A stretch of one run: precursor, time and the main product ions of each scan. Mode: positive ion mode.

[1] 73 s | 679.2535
{243.099 | 53; 262.885 | 32; 327.029 | 44; 337.105 | 620; 338.106 | 108; 338.379 | 30; 339.671 | 30; 365.137 | 1000; 366.141 | 254; 366.943 | 33; 390.964 | 42; 417.975 | 30; 485.846 | 32; 528.002 | 30; 545.860 | 51; 577.293 | 41}

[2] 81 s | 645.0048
{149.054 | 1000; 175.045 | 473; 234.998 | 618; 235.052 | 491; 289.244 | 582; 315.130 | 509; 316.121 | 455; 319.057 | 291; 334.098 | 600; 337.104 | 400; 362.892 | 309; 373.080 | 346; 398.767 | 291; 408.883 | 382; 444.940 | 327; 494.428 | 327; 495.027 | 327; 506.956 | 545; 515.791 | 327; 526.259 | 545; 536.521 | 364; 551.173 | 364; 552.771 | 418; 565.910 | 327; 602.820 | 364; 611.138 | 291; 622.018 | 291}

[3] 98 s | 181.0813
{97.963 | 397; 123.036 | 265; 154.939 | 368; 159.964 | 1000; 165.078 | 250; 177.977 | 515; 181.078 | 956}

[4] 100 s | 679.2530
{103.055 | 37; 163.053 | 33; 195.096 | 36; 239.129 | 42; 337.108 | 364; 337.160 | 44; 338.110 | 58; 365.087 | 34; 365.136 | 1000; 365.190 | 55; 366.144 | 175; 539.500 | 37}

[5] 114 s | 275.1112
{83.081 | 35; 145.099 | 38; 179.022 | 31; 188.009 | 54; 188.981 | 34; 209.077 | 35; 213.093 | 35; 215.022 | 35; 215.126 | 34; 216.100 | 42; 222.970 | 42; 225.058 | 39; 228.955 | 30; 229.997 | 35; 234.982 | 31; 236.063 | 33; 246.128 | 39; 246.151 | 58; 251.077 | 41; 254.951 | 55; 255.139 | 31; 259.115 | 84; 267.064 | 31; 268.927 | 37; 269.927 | 35; 273.082 | 37; 273.135 | 51; 275.111 | 1000}

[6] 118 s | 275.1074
{149.007 | 99; 170.967 | 67; 177.050 | 51; 216.123 | 86; 219.049 | 93; 228.165 | 112; 233.003 | 61; 239.055 | 153; 239.176 | 61; 245.087 | 51; 246.979 | 57; 247.042 | 54; 259.110 | 57; 267.913 | 115; 268.927 | 102; 275.109 | 1000}

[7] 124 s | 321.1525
{102.048 | 85; 123.046 | 48; 131.001 | 82; 186.988 | 48; 202.147 | 69; 246.981 | 239; 249.138 | 60; 263.131 | 60; 279.162 | 106; 295.079 | 51; 302.084 | 88; 303.141 | 483; 304.130 | 109; 311.371 | 73; 319.134 | 51; 321.151 | 1000}

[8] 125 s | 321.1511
{123.116 | 32; 129.071 | 40; 161.052 | 51; 169.152 | 39; 171.001 | 45; 191.072 | 29; 202.138 | 62; 203.033 | 37; 207.049 | 27; 215.054 | 40; 217.047 | 27; 226.147 | 30; 230.054 | 27; 246.053 | 30; 246.983 | 69; 247.986 | 32; 259.070 | 34; 276.086 | 34; 280.148 | 35; 283.029 | 42; 288.110 | 51; 303.142 | 774; 304.136 | 54; 314.275 | 27; 319.095 | 34; 319.136 | 88; 321.151 | 1000}

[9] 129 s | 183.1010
{95.077 | 70; 107.082 | 60; 114.964 | 98; 123.076 | 104; 125.052 | 240; 137.092 | 146; 141.083 | 57; 141.957 | 269; 143.955 | 60; 155.104 | 66; 159.965 | 174; 165.086 | 130; 166.103 | 70; 167.108 | 51; 176.992 | 114; 183.098 | 1000}

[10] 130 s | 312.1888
{105.026 | 98; 129.084 | 41; 143.102 | 41; 149.054 | 1000; 155.083 | 37; 165.078 | 59; 169.044 | 104; 180.951 | 45; 181.112 | 61; 200.976 | 43; 204.018 | 69; 207.072 | 61; 215.009 | 37; 219.935 | 37; 226.962 | 47; 232.175 | 35; 244.965 | 49; 246.070 | 45; 248.180 | 84; 249.044 | 55; 255.072 | 37; 262.980 | 47; 283.024 | 45; 293.110 | 55; 293.157 | 55; 294.186 | 84; 295.175 | 133; 312.191 | 935}

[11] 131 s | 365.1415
{85.021 | 12; 145.007 | 13; 151.103 | 20; 159.087 | 18; 167.069 | 21; 177.098 | 19; 186.114 | 13; 188.023 | 14; 195.117 | 16; 199.032 | 21; 233.062 | 20; 235.045 | 11; 243.092 | 27; 247.010 | 11; 247.053 | 11; 277.082 | 11; 302.144 | 19; 321.119 | 149; 322.129 | 13; 327.994 | 11; 328.176 | 11; 330.122 | 11; 340.997 | 11; 345.107 | 22; 347.228 | 13; 348.182 | 19; 363.215 | 18; 365.137 | 1000}

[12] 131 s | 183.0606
{83.081 | 55; 95.044 | 74; 95.081 | 87; 99.039 | 120; 116.932 | 60; 131.967 | 85; 137.014 | 52; 137.079 | 63; 137.102 | 85; 141.958 | 63; 142.950 | 46; 147.073 | 60; 148.066 | 60; 155.109 | 85; 159.965 | 317; 165.089 | 112; 181.233 | 44; 183.060 | 1000}

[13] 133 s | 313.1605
{97.033 | 31; 149.056 | 1000; 150.055 | 32; 151.043 | 35; 189.088 | 32; 296.182 | 47; 311.145 | 156}

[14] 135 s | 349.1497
{81.030 | 112; 85.023 | 189; 99.039 | 62; 103.034 | 538; 105.028 | 35; 109.024 | 86; 110.028 | 70; 127.036 | 1000; 128.040 | 98; 145.046 | 329; 149.064 | 35; 151.091 | 35; 153.053 | 88; 154.062 | 71; 170.090 | 35; 178.042 | 57; 179.060 | 43; 185.079 | 801; 186.083 | 116; 187.059 | 124; 253.066 | 105; 268.073 | 40; 291.217 | 43; 298.167 | 36; 302.157 | 54; 312.168 | 38; 330.115 | 36; 347.180 | 69}

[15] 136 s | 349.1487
{81.032 | 94; 85.026 | 115; 99.039 | 115; 103.033 | 443; 109.024 | 130; 127.034 | 1000; 138.029 | 49; 145.044 | 234; 153.051 | 92; 155.061 | 58; 179.119 | 60; 181.083 | 55; 185.077 | 881; 186.083 | 185; 187.059 | 64; 187.079 | 49; 194.058 | 45; 206.083 | 72; 211.151 | 51; 227.073 | 64; 229.068 | 64; 237.086 | 45; 238.148 | 53; 259.062 | 83; 271.088 | 66; 288.081 | 49; 323.018 | 85; 329.089 | 49}

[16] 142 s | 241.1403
{84.038 | 41; 86.091 | 39; 107.003 | 36; 113.958 | 68; 126.052 | 224; 132.100 | 53; 139.071 | 51; 141.065 | 32; 143.105 | 34; 161.089 | 44; 163.109 | 93; 167.067 | 31; 171.052 | 44; 185.113 | 34; 194.109 | 37; 196.129 | 36; 197.074 | 42; 197.116 | 39; 198.038 | 54; 204.097 | 42; 205.105 | 54; 213.010 | 34; 221.886 | 37; 223.090 | 34; 223.117 | 32; 225.073 | 32; 236.055 | 36; 241.138 | 1000}

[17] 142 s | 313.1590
{105.028 | 45; 141.088 | 39; 149.057 | 1000; 197.096 | 42; 211.932 | 30; 274.080 | 31; 311.146 | 103; 313.162 | 170}

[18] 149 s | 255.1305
{83.018 | 72; 99.035 | 53; 123.078 | 63; 139.074 | 46; 145.095 | 42; 149.092 | 74; 150.132 | 55; 151.091 | 59; 162.021 | 59; 163.111 | 59; 167.071 | 70; 170.048 | 59; 174.069 | 44; 175.105 | 66; 188.133 | 66; 195.097 | 1000; 196.099 | 88; 196.132 | 48; 201.126 | 66; 202.046 | 46; 207.049 | 79; 213.031 | 50; 214.008 | 57; 218.054 | 61; 227.067 | 37; 235.046 | 101; 237.143 | 98; 255.131 | 247}

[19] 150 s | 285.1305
{86.088 | 74; 107.078 | 76; 159.954 | 71; 161.092 | 82; 165.087 | 101; 166.039 | 79; 167.101 | 112; 173.105 | 71; 174.075 | 185; 179.056 | 79; 183.072 | 144; 211.087 | 84; 219.037 | 74; 221.119 | 74; 233.073 | 79; 240.138 | 68; 245.086 | 74; 248.089 | 112; 250.087 | 106; 253.146 | 101; 265.147 | 153; 267.172 | 104; 270.068 | 112; 277.165 | 79; 283.029 | 71; 283.075 | 90; 283.147 | 550; 285.130 | 1000}

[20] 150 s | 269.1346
{79.049 | 55; 85.092 | 57; 109.060 | 70; 110.997 | 44; 121.085 | 61; 122.117 | 51; 123.113 | 59; 132.084 | 55; 138.031 | 46; 149.099 | 55; 156.009 | 148; 170.078 | 74; 177.006 | 49; 188.080 | 74; 198.051 | 61; 199.098 | 55; 215.098 | 70; 223.056 | 46; 223.106 | 49; 225.042 | 57; 230.090 | 63; 245.068 | 55; 250.115 | 141; 250.149 | 74; 250.999 | 49; 251.126 | 55; 267.152 | 268; 269.134 | 1000}

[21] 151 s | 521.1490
{89.058 | 53; 126.124 | 792; 127.126 | 76; 191.100 | 49; 211.175 | 52; 233.076 | 47; 249.118 | 76; 253.098 | 46; 271.116 | 79; 279.128 | 88; 281.109 | 47; 283.161 | 52; 287.184 | 44; 289.191 | 76; 293.132 | 55; 309.130 | 199; 315.052 | 52; 337.106 | 99; 338.100 | 61; 365.143 | 90; 414.042 | 49; 457.151 | 1000; 458.151 | 184; 459.150 | 473; 460.154 | 50; 486.192 | 46; 519.214 | 47; 521.151 | 641}

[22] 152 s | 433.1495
{149.056 | 150; 167.066 | 96; 173.065 | 85; 181.047 | 293; 182.048 | 73; 183.056 | 75; 195.079 | 85; 202.113 | 63; 218.047 | 81; 219.071 | 71; 221.083 | 411; 222.085 | 98; 229.086 | 65; 237.151 | 59; 243.077 | 83; 249.083 | 79; 257.072 | 122; 313.134 | 59; 327.082 | 69; 336.101 | 63; 343.116 | 73; 396.251 | 61; 403.139 | 1000; 404.148 | 205; 415.135 | 83; 431.120 | 128; 431.215 | 65; 433.149 | 230}

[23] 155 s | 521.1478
{89.054 | 49; 126.124 | 448; 127.126 | 61; 177.111 | 50; 289.170 | 40; 295.147 | 33; 337.104 | 123; 359.175 | 85; 457.066 | 31; 457.151 | 1000; 458.152 | 188; 459.147 | 311; 460.147 | 72; 503.306 | 139; 504.307 | 34; 521.148 | 526}

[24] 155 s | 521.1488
{126.124 | 462; 127.128 | 37; 133.081 | 42; 149.055 | 35; 177.111 | 35; 209.118 | 42; 210.170 | 35; 251.135 | 37; 295.153 | 118; 309.162 | 43; 337.105 | 233; 457.152 | 1000; 458.149 | 232; 459.148 | 367; 460.150 | 36; 504.310 | 35; 521.152 | 660}

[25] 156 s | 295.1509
{107.038 | 23; 121.037 | 31; 125.091 | 30; 143.036 | 41; 145.047 | 23; 150.103 | 32; 157.119 | 31; 162.066 | 23; 174.012 | 36; 197.091 | 30; 200.088 | 25; 201.122 | 25; 202.107 | 45; 205.041 | 28; 209.122 | 26; 214.098 | 27; 231.014 | 24; 243.148 | 52; 259.091 | 31; 262.072 | 27; 266.135 | 26; 277.071 | 30; 277.117 | 271; 278.129 | 68; 279.090 | 38; 279.142 | 27; 293.139 | 150; 295.151 | 1000}

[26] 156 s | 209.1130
{93.066 | 31; 95.045 | 29; 99.073 | 40; 105.029 | 129; 124.054 | 41; 133.097 | 43; 135.043 | 32; 135.111 | 41; 146.058 | 40; 149.055 | 348; 158.981 | 47; 161.016 | 35; 162.092 | 26; 163.112 | 54; 166.973 | 46; 167.085 | 32; 177.042 | 43; 183.080 | 41; 191.103 | 23; 191.139 | 38; 193.115 | 25; 197.057 | 47; 200.111 | 51; 209.116 | 1000}

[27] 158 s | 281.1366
{112.084 | 82; 119.060 | 58; 123.033 | 71; 123.068 | 65; 124.030 | 69; 139.031 | 104; 151.077 | 63; 155.998 | 60; 156.015 | 58; 158.029 | 80; 161.128 | 67; 174.049 | 58; 183.100 | 60; 189.102 | 71; 190.001 | 58; 193.084 | 58; 210.103 | 91; 215.018 | 60; 225.114 | 110; 226.099 | 60; 251.123 | 119; 263.049 | 97; 263.096 | 114; 263.142 | 181; 264.134 | 162; 264.161 | 112; 279.167 | 104; 281.132 | 1000}

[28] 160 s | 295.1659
{102.062 | 132; 116.041 | 108; 121.037 | 220; 121.096 | 142; 139.046 | 1000; 140.057 | 183; 155.099 | 102; 157.118 | 146; 163.047 | 146; 177.112 | 186; 209.117 | 108; 211.073 | 607; 213.087 | 129; 219.075 | 136; 225.090 | 251; 235.083 | 305; 235.111 | 105; 249.119 | 129; 251.121 | 119; 253.081 | 424; 254.089 | 224; 255.102 | 112; 257.084 | 108; 275.128 | 119; 277.123 | 237; 278.129 | 190; 279.143 | 170; 293.129 | 193}

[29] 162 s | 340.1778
{79.013 | 43; 105.029 | 38; 134.088 | 56; 137.055 | 44; 149.021 | 34; 163.073 | 461; 164.139 | 40; 187.073 | 50; 190.129 | 38; 197.015 | 38; 215.107 | 40; 224.083 | 33; 233.126 | 35; 239.082 | 33; 249.114 | 47; 249.180 | 58; 254.067 | 41; 268.124 | 52; 278.093 | 52; 278.135 | 38; 286.112 | 38; 293.221 | 44; 302.147 | 41; 306.213 | 40; 325.136 | 50; 338.109 | 1000; 338.156 | 115; 340.175 | 827}

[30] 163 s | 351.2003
{89.058 | 222; 121.035 | 153; 130.061 | 118; 133.079 | 502; 144.076 | 1000; 149.060 | 118; 155.104 | 138; 163.060 | 138; 166.089 | 325; 167.030 | 177; 173.074 | 138; 175.110 | 133; 188.102 | 364; 210.118 | 227; 218.972 | 197; 221.076 | 128; 234.104 | 113; 235.091 | 182; 237.021 | 123; 249.139 | 138; 275.160 | 241; 309.200 | 172; 317.208 | 128; 337.010 | 148; 340.122 | 133; 348.735 | 118; 349.168 | 340; 349.201 | 345}

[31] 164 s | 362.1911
{84.070 | 30; 91.073 | 25; 107.048 | 27; 112.080 | 27; 130.040 | 24; 151.040 | 27; 155.104 | 27; 163.071 | 75; 167.057 | 29; 168.105 | 26; 193.028 | 25; 207.041 | 24; 225.105 | 64; 240.081 | 40; 252.114 | 23; 253.035 | 26; 257.092 | 32; 270.842 | 23; 279.143 | 30; 296.096 | 25; 298.198 | 28; 313.038 | 34; 343.110 | 30; 344.227 | 43; 347.165 | 26; 359.190 | 23; 360.175 | 37; 362.189 | 1000}

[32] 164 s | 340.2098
{80.049 | 83; 89.055 | 306; 89.077 | 72; 102.063 | 109; 111.077 | 67; 124.075 | 200; 131.063 | 76; 133.083 | 169; 142.089 | 47; 163.071 | 339; 168.104 | 65; 177.109 | 177; 187.079 | 70; 209.153 | 53; 212.019 | 63; 213.091 | 72; 221.119 | 49; 233.056 | 69; 265.086 | 69; 267.103 | 63; 279.168 | 56; 285.107 | 63; 298.145 | 51; 323.128 | 148; 334.184 | 69; 337.103 | 83; 338.109 | 1000; 338.226 | 53}

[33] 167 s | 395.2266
{80.047 | 123; 87.038 | 181; 89.054 | 1000; 97.062 | 106; 124.083 | 140; 133.084 | 427; 134.083 | 116; 144.074 | 741; 166.087 | 727; 176.110 | 123; 177.112 | 276; 178.061 | 174; 178.115 | 116; 188.094 | 191; 210.047 | 106; 211.091 | 147; 221.138 | 256; 232.127 | 252; 239.100 | 143; 291.170 | 116; 309.184 | 123; 340.062 | 109; 374.220 | 154; 375.183 | 188; 376.177 | 143; 377.181 | 133; 393.193 | 317; 393.240 | 215}

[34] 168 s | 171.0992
{79.048 | 69; 81.061 | 65; 83.079 | 352; 97.096 | 899; 98.098 | 38; 101.090 | 49; 107.080 | 219; 125.092 | 1000; 135.076 | 69; 143.104 | 36; 153.087 | 31; 171.099 | 77}

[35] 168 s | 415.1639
{144.074 | 23; 173.056 | 32; 189.042 | 26; 191.106 | 23; 209.049 | 66; 214.067 | 22; 227.058 | 218; 233.081 | 35; 245.071 | 615; 246.070 | 26; 263.079 | 717; 264.085 | 32; 275.120 | 26; 281.106 | 29; 325.112 | 22; 359.217 | 22; 399.151 | 26; 413.214 | 81; 415.166 | 1000}

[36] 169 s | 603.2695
{227.057 | 67; 245.069 | 142; 263.080 | 107; 415.164 | 1000; 416.168 | 202; 417.170 | 34}

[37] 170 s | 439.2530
{89.054 | 536; 102.063 | 173; 124.077 | 269; 133.081 | 737; 139.046 | 115; 144.073 | 1000; 155.094 | 226; 166.086 | 792; 171.061 | 102; 177.111 | 511; 188.101 | 566; 199.115 | 161; 210.115 | 542; 221.136 | 189; 225.106 | 152; 232.123 | 201; 233.081 | 127; 263.076 | 118; 265.142 | 96; 276.158 | 146; 280.164 | 99; 289.105 | 111; 309.195 | 189; 362.110 | 164; 400.251 | 102; 435.238 | 139; 437.141 | 142; 437.250 | 214}

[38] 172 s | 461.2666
{87.027 | 68; 89.054 | 390; 133.083 | 1000; 144.073 | 276; 165.084 | 74; 166.086 | 530; 175.091 | 85; 177.108 | 276; 188.102 | 571; 189.098 | 72; 210.115 | 130; 221.139 | 177; 230.155 | 78; 232.120 | 153; 239.136 | 70; 254.140 | 138; 279.086 | 99; 289.065 | 68; 293.194 | 72; 297.125 | 70; 368.677 | 78; 370.091 | 72; 375.205 | 126; 389.097 | 76; 395.111 | 101; 458.744 | 82; 459.167 | 132; 459.257 | 78}

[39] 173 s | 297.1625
{81.062 | 53; 109.061 | 65; 148.115 | 39; 151.037 | 41; 165.098 | 70; 173.123 | 48; 175.107 | 73; 179.089 | 42; 181.049 | 39; 186.100 | 77; 192.030 | 70; 195.075 | 83; 198.099 | 39; 225.065 | 42; 230.085 | 52; 235.130 | 42; 239.027 | 45; 264.069 | 41; 268.977 | 65; 269.064 | 52; 279.140 | 271; 279.191 | 42; 280.163 | 44; 285.066 | 41; 286.065 | 42; 295.123 | 94; 295.156 | 171; 297.162 | 1000}

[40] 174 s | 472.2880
{80.047 | 284; 87.039 | 204; 89.053 | 712; 102.061 | 214; 111.068 | 194; 111.098 | 120; 124.078 | 97; 133.082 | 1000; 134.086 | 258; 151.073 | 114; 155.099 | 97; 158.055 | 110; 164.098 | 117; 166.086 | 107; 177.113 | 244; 199.128 | 304; 221.139 | 321; 259.122 | 107; 308.165 | 134; 350.093 | 130; 394.108 | 127; 428.218 | 110; 429.038 | 114; 454.266 | 100; 469.247 | 144; 469.297 | 211; 470.178 | 144; 470.275 | 187}

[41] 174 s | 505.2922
{89.053 | 786; 90.056 | 118; 126.123 | 894; 127.127 | 121; 133.081 | 1000; 134.086 | 137; 144.074 | 624; 166.088 | 654; 167.075 | 116; 177.110 | 873; 188.102 | 526; 199.128 | 234; 210.113 | 221; 219.120 | 129; 221.132 | 198; 232.127 | 332; 233.079 | 180; 254.142 | 206; 257.067 | 111; 277.140 | 134; 281.127 | 113; 313.107 | 116; 337.111 | 283; 457.146 | 131; 484.271 | 185; 502.246 | 149; 502.760 | 111; 505.286 | 224}

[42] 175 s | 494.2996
{89.054 | 676; 102.062 | 119; 111.068 | 165; 113.054 | 89; 117.085 | 115; 124.078 | 209; 133.082 | 1000; 151.039 | 115; 155.095 | 463; 164.102 | 139; 175.094 | 153; 177.110 | 602; 188.098 | 167; 199.122 | 74; 221.137 | 231; 233.080 | 89; 238.140 | 85; 265.155 | 74; 353.213 | 95; 372.173 | 76; 375.091 | 78; 442.274 | 82; 477.186 | 76; 484.281 | 129; 491.247 | 165; 491.779 | 125; 492.189 | 89; 492.273 | 119}

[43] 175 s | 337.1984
{105.028 | 43; 107.042 | 39; 155.023 | 48; 166.040 | 44; 171.094 | 43; 176.073 | 39; 178.068 | 49; 178.137 | 53; 195.049 | 43; 195.096 | 43; 198.127 | 53; 205.119 | 51; 221.080 | 49; 254.042 | 61; 257.063 | 61; 284.213 | 71; 289.082 | 46; 295.051 | 46; 300.044 | 43; 304.995 | 71; 305.104 | 56; 307.099 | 41; 310.062 | 48; 310.992 | 79; 318.205 | 41; 329.093 | 56; 335.184 | 141; 337.196 | 1000}

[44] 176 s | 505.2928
{89.054 | 143; 126.124 | 592; 133.079 | 224; 149.060 | 181; 166.086 | 131; 177.109 | 126; 178.996 | 119; 181.045 | 165; 188.101 | 117; 193.034 | 110; 215.026 | 150; 227.130 | 117; 233.076 | 348; 267.051 | 181; 271.065 | 115; 285.063 | 241; 293.134 | 284; 295.049 | 1000; 295.179 | 162; 296.054 | 191; 297.165 | 463; 299.055 | 296; 307.029 | 155; 313.056 | 623; 314.064 | 234; 317.072 | 150; 457.154 | 241; 459.141 | 289}

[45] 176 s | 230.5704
{105.029 | 1000; 106.033 | 104; 135.111 | 30; 145.017 | 62; 149.054 | 109; 150.058 | 87; 160.989 | 180; 163.024 | 148; 179.000 | 317; 181.033 | 103; 195.134 | 32; 197.009 | 266; 207.052 | 174; 209.056 | 34; 211.130 | 53; 213.150 | 33; 215.021 | 492; 225.065 | 142}

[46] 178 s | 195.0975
{135.041 | 67; 136.037 | 101; 143.992 | 81; 153.056 | 54; 165.060 | 98; 169.055 | 128; 171.068 | 115; 176.085 | 88; 195.099 | 1000}

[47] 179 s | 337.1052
{86.091 | 6; 111.075 | 6; 113.059 | 6; 127.105 | 7; 139.075 | 6; 160.986 | 8; 171.061 | 8; 172.952 | 8; 179.136 | 5; 191.067 | 7; 195.032 | 15; 202.104 | 9; 203.071 | 6; 221.059 | 6; 240.099 | 6; 251.078 | 6; 252.136 | 7; 263.202 | 6; 267.055 | 6; 275.147 | 6; 285.144 | 6; 297.089 | 7; 300.187 | 7; 318.173 | 7; 327.161 | 7; 335.127 | 6; 335.183 | 103; 337.104 | 1000}

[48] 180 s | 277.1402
{82.063 | 24; 131.067 | 25; 159.013 | 34; 163.078 | 30; 166.025 | 27; 166.075 | 25; 170.061 | 28; 187.156 | 29; 201.130 | 28; 202.101 | 51; 208.083 | 35; 216.062 | 37; 218.121 | 37; 221.116 | 32; 228.102 | 25; 229.053 | 29; 232.169 | 106; 233.157 | 39; 237.091 | 47; 240.066 | 27; 242.161 | 24; 255.090 | 25; 259.122 | 31; 259.146 | 35; 261.184 | 40; 263.109 | 32; 275.150 | 28; 277.139 | 1000}

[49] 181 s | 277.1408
{95.081 | 17; 105.029 | 17; 107.083 | 20; 109.094 | 20; 125.995 | 14; 139.048 | 21; 147.106 | 15; 154.091 | 17; 164.120 | 18; 165.134 | 18; 166.125 | 16; 169.064 | 14; 186.096 | 15; 192.080 | 18; 197.057 | 18; 205.088 | 22; 213.082 | 15; 215.107 | 15; 219.061 | 23; 233.177 | 17; 237.137 | 17; 243.094 | 20; 245.107 | 17; 259.137 | 27; 261.150 | 31; 273.013 | 22; 275.119 | 24; 277.141 | 1000}

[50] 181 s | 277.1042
{134.091 | 7; 151.064 | 6; 175.149 | 7; 179.110 | 6; 196.075 | 8; 204.135 | 6; 209.062 | 10; 216.177 | 6; 219.158 | 6; 228.137 | 6; 231.104 | 8; 241.174 | 6; 243.179 | 5; 258.179 | 5; 259.166 | 5; 261.147 | 7; 271.069 | 5; 274.263 | 6; 277.104 | 1000}

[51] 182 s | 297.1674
{95.045 | 100; 105.030 | 146; 112.070 | 115; 124.065 | 90; 141.085 | 84; 167.157 | 93; 173.048 | 115; 200.087 | 81; 215.139 | 84; 221.107 | 140; 237.095 | 100; 245.092 | 93; 249.129 | 84; 255.146 | 106; 256.060 | 78; 261.183 | 75; 262.202 | 109; 264.839 | 103; 271.115 | 87; 275.061 | 287; 277.156 | 150; 279.159 | 240; 281.121 | 81; 281.164 | 90; 281.178 | 118; 287.127 | 78; 295.150 | 763; 297.165 | 1000}

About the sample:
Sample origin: Homo sapiens
Instrument: maXis
Material: skin
Clinical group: healthy
Data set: DrugMetabolism
